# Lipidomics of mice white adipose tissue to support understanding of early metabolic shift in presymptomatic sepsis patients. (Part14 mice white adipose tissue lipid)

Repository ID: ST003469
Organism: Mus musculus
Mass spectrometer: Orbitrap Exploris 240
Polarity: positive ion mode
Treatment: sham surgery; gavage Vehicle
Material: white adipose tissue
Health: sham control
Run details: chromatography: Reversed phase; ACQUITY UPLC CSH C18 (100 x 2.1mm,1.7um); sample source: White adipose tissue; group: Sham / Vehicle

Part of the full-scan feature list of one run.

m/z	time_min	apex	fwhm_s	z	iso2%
243.183	0.56	2.6e7	3	2	-
384.772	0.56	1.7e7	3	2	-
485.358	0.56	1.5e7	3	1	5
202.180	0.57	4.5e7	3	1	-
316.212	0.58	6.9e7	3	-	-
599.390	0.59	1.9e7	4	-	-
300.199	0.59	9.4e6	2	-	-
300.217	0.59	8.2e6	3	-	-
221.111	0.61	4.4e8	3	1	4
238.099	0.62	4.4e9	7	1	32
207.057	0.62	2.4e8	6	1	31
220.089	0.62	1.5e8	7	1	31
240.080	0.63	8.3e6	7	-	-
202.078	0.64	5.9e7	6	1	-
203.086	0.64	1.2e7	7	-	-
205.079	0.72	4.3e7	3	1	-
613.351	0.72	8.6e6	4	1	33
449.348	0.74	2.3e7	4	1	-
393.286	0.74	1.0e7	4	1	-
376.259	0.74	8.5e6	4	1	-
437.193	0.74	7.0e6	5	1	-
415.211	0.75	5.2e8	3	1	5
488.300	0.75	2.5e8	4	1	6
432.238	0.75	1.4e8	3	1	5
652.303	0.75	1.3e8	4	1	36
460.269	0.75	1.0e8	5	1	6
474.285	0.75	3.3e7	5	1	5
846.442	0.75	1.8e7	3	1	18
458.253	0.75	1.4e7	3	1	-
281.138	0.75	1.2e7	3	1	-
453.167	0.75	9.0e6	5	1	-
295.118	0.75	8.8e6	3	1	-
397.201	0.75	8.1e6	3	1	-
250.119	0.77	1.1e7	3	-	-
355.070	0.83	7.3e6	4	1	16
223.064	0.89	1.2e7	4	-	-
297.082	1.08	2.0e8	4	1	13
223.064	1.08	1.4e8	4	-	-
389.112	1.08	1.1e8	4	1	19
299.062	1.08	8.3e7	4	1	15
371.101	1.08	6.3e7	4	1	19
281.051	1.08	2.7e7	4	-	-
225.043	1.08	2.2e7	4	-	-
225.060	1.08	1.4e7	4	1	4
355.070	1.08	1.3e7	4	1	16
434.170	1.08	1.2e7	5	1	21
224.062	1.09	1.7e7	4	1	7
411.094	1.09	1.3e7	5	1	20
427.068	1.09	8.0e6	5	1	29
356.389	1.23	2.3e7	3	1	3
330.337	1.31	1.0e7	3	1	3
449.079	1.40	8.5e6	3	1	22
529.399	1.42	1.5e7	4	1	-
371.101	1.43	3.7e8	5	1	18
223.064	1.43	2.8e8	4	-	-
445.120	1.43	2.5e8	5	1	25
299.062	1.43	1.4e8	4	-	-
508.188	1.43	7.2e7	6	1	29
298.082	1.43	6.8e7	4	-	-
355.070	1.43	5.5e7	4	1	17
281.051	1.43	4.6e7	4	-	-
225.043	1.43	3.6e7	4	-	-
300.061	1.43	2.9e7	4	-	-
485.112	1.43	2.2e7	6	-	-
429.089	1.43	1.8e7	4	1	24
227.022	1.43	1.2e7	4	-	-
522.204	1.43	1.2e7	6	-	-
248.059	1.43	1.0e7	5	-	-
282.050	1.43	7.8e6	4	-	-
207.032	1.43	7.6e6	3	-	-
283.048	1.43	6.8e6	3	-	-
463.130	1.44	6.6e8	5	1	27
297.082	1.44	3.2e8	4	-	-
480.157	1.44	1.4e8	4	1	25
299.078	1.44	3.9e7	5	1	5
224.062	1.44	3.3e7	5	1	7
202.078	1.44	3.0e7	4	1	-
225.060	1.44	3.0e7	4	-	-
301.058	1.44	1.8e7	4	1	7
467.125	1.44	1.7e7	4	1	-
449.115	1.44	7.5e6	4	1	-
501.086	1.45	1.5e7	7	1	37
486.113	1.46	8.6e6	6	-	-
523.097	1.54	1.3e7	4	1	32
540.124	1.54	1.0e7	4	1	31
355.070	1.58	1.4e7	4	1	16
358.368	1.84	1.3e7	5	1	3
523.097	1.89	1.8e7	3	1	32
559.131	2.01	1.9e7	6	1	40
582.207	2.02	8.7e7	7	1	33
202.078	2.02	4.6e7	5	1	-
225.043	2.02	2.1e7	5	-	-
297.082	2.02	1.9e7	6	1	15
375.095	2.02	1.7e7	6	1	-
503.107	2.02	9.7e6	5	1	34
597.224	2.02	9.2e6	7	-	-
554.176	2.03	1.6e9	5	1	35
371.101	2.03	1.4e9	5	1	19
537.149	2.03	3.6e8	6	1	33
355.070	2.03	1.4e8	5	1	16
519.139	2.03	1.3e8	6	1	34
223.064	2.03	8.1e7	5	-	-
315.093	2.03	2.4e7	5	1	11
299.062	2.03	1.9e7	5	1	14
281.052	2.03	1.0e7	6	-	-
225.061	2.03	1.0e7	5	-	-
203.086	2.03	9.2e6	5	-	-
285.009	2.03	8.7e6	4	-	-
445.120	2.04	2.2e7	6	1	32
224.063	2.04	1.5e7	4	-	-
227.022	2.04	7.5e6	5	-	-
575.105	2.05	1.7e7	8	1	-
596.223	2.05	1.6e7	8	-	-
598.221	2.05	7.2e6	7	1	-
284.331	2.08	8.8e6	4	1	-
691.530	2.19	1.3e7	7	1	10
686.574	2.19	1.3e7	6	1	11
353.266	2.19	1.1e7	4	1	3
745.514	2.19	9.6e6	4	1	12
515.396	2.19	7.7e6	3	2	-
371.101	2.26	1.7e8	5	1	18
440.410	2.26	1.2e8	5	1	5
355.070	2.26	2.6e7	5	1	17
690.141	2.28	8.2e6	5	1	49
540.124	2.30	1.5e7	5	1	31
523.097	2.30	1.1e7	5	1	34
519.139	2.38	1.0e7	5	1	33
690.141	2.43	2.3e7	3	1	47
429.089	2.44	3.6e7	5	1	23
447.099	2.44	1.6e7	5	1	24
537.149	2.44	9.5e6	5	1	32
582.207	2.45	1.1e7	4	1	35
447.099	2.62	7.2e6	5	1	25
657.227	2.93	5.6e7	8	-	-
658.225	2.93	4.0e7	8	-	-
241.074	2.93	1.0e7	6	-	-
202.078	2.94	6.7e7	5	1	-
203.086	2.94	1.5e7	5	-	-
297.083	2.94	9.9e6	5	1	-
628.195	2.95	3.1e9	6	1	44
445.120	2.95	1.1e8	6	1	23
593.158	2.95	9.9e7	6	1	34
355.070	2.95	6.2e7	6	1	18
224.062	2.95	2.8e7	6	1	-
389.112	2.95	2.6e7	6	1	24
225.043	2.95	1.5e7	6	-	-
633.151	2.95	1.4e7	7	1	61
299.062	2.95	1.1e7	5	1	-
429.089	2.95	9.7e6	6	-	-
630.261	2.95	8.0e6	6	-	-
371.101	2.96	3.4e8	6	1	18
223.064	2.96	2.4e8	6	-	-
611.168	2.96	1.4e8	6	1	42
225.061	2.96	2.6e7	6	-	-
670.242	2.96	2.1e7	8	-	-
649.123	2.96	1.6e7	8	-	-
650.125	2.96	1.1e7	8	-	-
285.010	2.96	1.0e7	5	-	-
630.138	2.96	8.6e6	5	-	-
656.226	2.97	7.5e7	8	-	-
659.225	2.98	1.6e7	8	1	13
671.243	2.99	1.1e7	8	-	-
651.123	2.99	8.3e6	8	-	-
672.241	2.99	8.3e6	9	-	-
747.592	3.04	6.8e6	3	1	12
614.142	3.07	1.6e7	5	-	-
381.298	3.17	3.9e7	4	1	3
742.637	3.17	1.4e7	5	1	12
557.443	3.17	1.3e7	3	2	-
801.576	3.17	1.2e7	4	1	12
747.592	3.19	1.6e7	6	1	11
690.139	3.20	8.0e6	4	1	47
614.143	3.22	6.0e7	4	1	39
593.158	3.23	1.1e7	5	1	37
550.235	3.24	1.3e7	4	1	27
445.120	3.25	3.6e8	4	1	25
522.204	3.25	3.0e8	4	1	27
429.089	3.25	2.0e7	3	1	23
505.178	3.25	8.7e6	4	1	29
449.115	3.25	8.2e6	3	1	-
202.078	3.25	8.0e6	5	1	-
630.173	3.26	1.9e7	3	1	45
468.441	3.28	7.0e7	4	1	6
554.176	3.28	5.6e7	4	1	34
519.139	3.28	3.6e7	4	1	29
447.099	3.28	1.1e7	4	1	25
503.108	3.29	1.5e7	4	1	27
524.130	3.29	7.9e6	3	1	37
611.168	3.30	1.5e7	4	1	39
568.192	3.30	8.6e6	3	1	33
778.211	3.30	7.7e6	4	1	56
630.195	3.31	2.1e7	5	1	14
521.117	3.31	1.5e7	3	1	30
656.226	3.31	1.2e7	4	1	44
371.316	3.35	8.0e6	3	1	3
371.101	3.45	7.2e7	4	1	19
478.178	3.45	6.4e7	3	1	26
297.082	3.45	1.3e7	4	-	-
355.070	3.45	8.4e6	5	1	17
656.226	3.46	1.1e7	4	1	24
593.158	3.47	1.9e7	4	1	-
431.068	3.47	1.6e7	4	1	25
521.118	3.47	1.4e7	3	1	23
630.172	3.48	7.6e7	3	1	42
538.145	3.48	2.6e7	4	1	34
595.135	3.48	1.8e7	3	1	42
635.128	3.48	1.0e7	3	1	43
658.203	3.49	1.5e7	4	1	44
580.192	3.59	7.5e6	4	1	31
538.144	3.60	3.8e8	4	1	33
521.118	3.60	3.1e8	4	1	32
566.176	3.60	2.2e7	4	1	34
299.062	3.60	1.5e7	4	-	-
202.078	3.60	8.2e6	4	1	-
223.064	3.60	8.1e6	5	-	-
478.178	3.63	6.8e6	4	1	25
532.391	3.71	1.7e7	3	1	7
540.426	3.72	1.2e7	3	1	-
758.276	3.75	3.4e7	7	-	-
760.276	3.75	2.1e7	7	1	-
703.111	3.75	9.2e6	5	1	-
445.120	3.76	8.0e7	5	1	27
371.101	3.76	7.5e7	5	1	18
685.187	3.76	4.5e7	5	1	61
669.175	3.76	3.8e7	5	1	22
355.070	3.76	3.2e7	5	1	22
315.093	3.76	2.8e7	5	1	23
703.150	3.76	2.2e7	5	-	-
299.062	3.76	1.9e7	5	1	-
359.028	3.76	1.7e7	4	1	-
704.147	3.76	1.7e7	5	-	-
519.139	3.76	7.7e6	5	-	-
702.213	3.77	4.6e9	5	1	51
202.078	3.77	8.4e7	5	1	-
667.177	3.77	6.9e7	5	-	-
668.177	3.77	5.0e7	5	-	-
223.064	3.77	4.0e7	5	-	-
429.089	3.77	3.2e7	5	1	21
297.082	3.77	2.3e7	5	-	-
707.169	3.77	2.0e7	5	1	52
744.262	3.77	1.9e7	7	1	55
723.142	3.77	1.7e7	7	1	54
203.086	3.77	1.5e7	5	-	-
463.131	3.77	1.5e7	5	1	21
285.010	3.77	1.3e7	3	-	-
225.043	3.77	1.2e7	5	-	-
298.082	3.77	7.9e6	5	-	-
730.245	3.79	7.3e7	7	1	53
593.158	3.79	3.2e7	6	1	47
759.277	3.79	2.2e7	7	-	-
628.195	3.82	2.2e7	8	1	43
521.117	3.82	7.2e6	5	1	-
338.342	3.96	1.7e7	4	1	3
675.676	3.96	8.6e6	3	1	14
688.162	3.97	5.4e7	5	1	49
822.147	4.06	8.5e6	5	1	66
732.223	4.07	1.3e7	4	1	53
669.155	4.07	1.1e7	4	1	50
706.193	4.07	7.2e6	3	1	19
852.230	4.11	7.4e6	5	1	67
667.176	4.13	5.6e7	5	1	45
595.137	4.13	1.5e7	5	1	38
730.245	4.13	1.3e7	5	1	45
706.211	4.14	8.1e6	5	1	13
202.078	4.16	1.0e7	5	1	-
596.223	4.17	8.3e8	5	1	37
519.139	4.17	1.2e8	5	1	32
371.101	4.17	8.8e6	5	1	21
503.107	4.17	8.1e6	5	1	24
624.254	4.19	2.0e7	5	1	39
642.210	4.23	1.1e7	4	1	42
730.245	4.28	1.5e7	3	1	52
685.187	4.28	7.6e6	4	1	51
762.180	4.37	1.6e8	7	1	58
822.147	4.39	9.4e6	5	1	63
790.212	4.41	1.1e7	7	1	61
667.177	4.45	1.2e7	6	1	49
780.191	4.45	1.0e7	5	1	53
552.197	4.49	1.5e8	5	1	34
371.101	4.49	2.9e7	5	1	17
445.120	4.49	1.2e7	6	1	25
801.552	4.53	9.5e6	5	1	17
612.163	4.59	7.0e8	4	1	44
595.137	4.59	3.5e7	4	1	39
202.078	4.59	7.0e6	5	1	-
640.195	4.60	1.7e7	4	1	35
552.197	4.73	5.6e7	4	1	32
445.120	4.75	1.9e7	8	1	30
776.159	4.76	3.3e7	7	-	-
776.139	4.76	3.1e7	7	1	60
834.294	4.76	2.4e7	9	-	-
778.156	4.76	2.1e7	6	1	-
819.283	4.76	1.5e7	8	-	-
203.086	4.77	1.2e7	7	-	-
803.245	4.77	8.2e6	7	-	-
202.078	4.78	5.3e7	6	1	-
781.187	4.78	1.4e7	7	-	-
782.186	4.78	1.2e7	5	-	-
359.028	4.78	1.1e7	6	1	-
776.233	4.79	4.1e9	7	1	62
741.195	4.79	6.4e7	6	1	54
832.295	4.79	4.8e7	8	1	-
371.101	4.79	2.8e7	6	1	21
355.070	4.79	2.6e7	6	1	20
299.062	4.79	2.0e7	5	1	-
798.162	4.79	1.7e7	7	1	38
835.293	4.79	1.4e7	8	1	19
778.304	4.79	1.4e7	5	-	-
429.089	4.79	1.1e7	5	1	28
503.108	4.79	1.0e7	5	1	33
389.112	4.79	9.6e6	6	1	-
225.043	4.79	9.2e6	5	-	-
223.064	4.79	8.4e6	6	-	-
797.161	4.80	1.7e7	8	-	-
783.185	4.80	1.4e7	5	1	24
820.280	4.80	1.2e7	8	1	25
817.259	4.80	7.8e6	7	-	-
285.010	4.80	7.0e6	6	-	-
818.282	4.82	1.9e7	8	-	-
804.264	4.83	7.9e7	8	1	62
670.468	4.85	9.9e6	5	-	-
726.530	4.85	8.7e6	5	1	13
552.197	4.88	2.9e7	5	1	33
762.180	4.96	2.5e8	5	1	56
745.154	4.96	1.1e7	5	1	58
790.211	4.96	8.5e6	5	1	59
702.214	4.97	1.1e7	20	-	-
836.199	4.99	1.4e7	6	1	67
519.139	5.03	1.1e7	5	1	29
568.457	5.03	8.5e6	5	1	8
669.155	5.28	8.2e6	5	1	47
686.182	5.29	2.2e7	5	1	48
762.180	5.33	2.2e8	5	1	60
790.211	5.33	2.5e7	7	1	57
783.110	5.33	8.6e6	6	1	64
804.226	5.34	1.0e7	6	1	62
767.135	5.34	7.7e6	6	1	59
698.274	5.45	2.4e7	6	1	42
670.242	5.46	1.0e9	5	1	45
593.158	5.46	3.4e7	5	1	36
912.197	5.46	1.7e7	6	1	73
355.070	5.46	9.7e6	5	1	20
202.078	5.46	9.0e6	5	1	-
716.229	5.49	1.0e7	5	1	45
762.180	5.59	4.6e7	5	1	59
790.212	5.59	1.1e7	5	1	57
612.200	5.70	8.1e6	7	1	38
912.197	5.71	2.3e7	7	1	76
686.182	5.78	4.3e8	6	1	52
742.245	5.78	3.9e7	6	1	54
714.214	5.79	8.6e6	5	1	49
836.199	5.80	2.4e7	6	1	63
912.197	5.87	4.4e7	6	1	80
940.228	5.89	1.5e7	5	1	73
968.260	5.89	1.4e7	7	1	83
654.247	5.90	1.2e7	5	1	43
626.216	5.91	2.7e8	6	1	45
371.101	5.91	1.5e7	6	1	16
762.180	6.01	4.8e7	5	1	60
790.212	6.01	8.4e6	5	1	62
593.158	6.03	2.1e7	5	1	40
702.214	6.12	2.7e7	5	1	53
685.187	6.12	1.6e7	4	-	-
686.186	6.12	1.2e7	6	-	-
687.185	6.12	9.0e6	5	1	22
595.136	6.12	8.9e6	5	1	35
878.283	6.14	8.7e7	10	1	70
882.280	6.14	1.7e7	10	-	-
909.312	6.16	2.1e7	10	-	-
850.166	6.16	1.3e7	8	-	-
894.301	6.16	1.3e7	10	-	-
851.166	6.17	1.5e7	8	1	37
359.029	6.17	9.7e6	8	-	-
355.070	6.19	2.1e7	7	1	21
371.101	6.19	1.0e7	8	1	29
874.177	6.19	8.9e6	8	1	17
268.978	6.19	8.6e6	7	-	-
203.086	6.19	7.3e6	8	-	-
285.010	6.19	6.8e6	8	-	-
850.252	6.20	3.3e9	8	1	69
202.078	6.20	3.6e7	8	-	-
815.214	6.20	3.3e7	7	1	56
881.282	6.20	3.1e7	9	-	-
851.359	6.20	1.9e7	8	-	-
871.180	6.20	1.8e7	8	1	73
299.062	6.20	1.3e7	7	1	24
857.200	6.20	8.7e6	7	1	32
853.357	6.20	7.4e6	7	-	-
906.314	6.21	5.7e7	10	1	71
892.300	6.21	1.9e7	10	1	-
910.312	6.21	1.2e7	9	-	-
445.120	6.21	8.7e6	10	1	-
895.301	6.21	7.9e6	10	1	-
564.251	6.27	8.4e6	6	1	29
626.216	6.31	5.4e7	5	1	36
730.245	6.34	1.6e7	7	1	54
702.214	6.35	1.7e8	7	1	51
685.187	6.35	4.6e7	6	1	50
595.137	6.35	3.7e7	7	1	38
744.260	6.37	7.8e6	8	-	-
